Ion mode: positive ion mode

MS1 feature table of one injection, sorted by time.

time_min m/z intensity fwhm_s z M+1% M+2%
10.60 677.324 6.3e1 8 - - -
10.60 243.205 5.0e1 6 - - -
10.60 468.288 3.7e1 5 - - -
10.60 715.289 3.1e1 7 - - -
10.60 285.115 2.4e1 3 - - -
10.61 367.638 5.0e1 8 - - -
10.61 660.326 3.3e1 8 - - -
10.61 569.205 3.3e1 8 - - -
10.61 293.197 2.4e1 9 - - -
10.61 1042.421 2.1e1 5 - - -
10.61 772.234 1.7e1 3 - - -
10.61 269.171 1.5e1 4 - - -
10.62 707.277 4.2e1 9 - - -
10.62 1043.446 3.1e1 4 - - -
10.62 1044.429 2.2e1 7 - - -
10.62 735.248 2.2e1 4 - - -
10.63 1375.623 5.5e1 5 1 56 -
10.63 100.514 2.8e1 18 - - -
10.63 309.196 2.3e1 11 - - -
10.63 1046.438 1.6e1 4 - - -
10.64 1152.552 7.6e1 6 - - -
10.64 1375.599 4.8e1 8 1 64 -
10.64 715.277 3.4e1 8 - - -
10.64 286.113 3.1e1 5 - - -
10.65 368.129 6.5e1 11 - - -
10.65 128.957 2.9e1 5 - - -
10.65 722.367 2.1e1 6 - - -
10.65 479.244 1.7e1 3 - - -
10.65 573.217 1.3e1 4 - - -
10.69 452.218 4.9e1 10 - - -
10.69 110.022 2.7e1 4 - - -
10.69 304.293 2.2e1 4 - - -
10.69 140.997 1.4e1 4 - - -
10.71 286.611 2.3e1 3 - - -
10.71 458.243 1.9e1 5 - - -
10.71 112.524 1.3e1 11 - - -
10.73 412.195 2.5e1 5 - - -
10.73 493.261 2.2e1 6 - - -
10.74 130.972 3.0e1 11 - - -
10.74 158.006 2.6e1 7 - - -
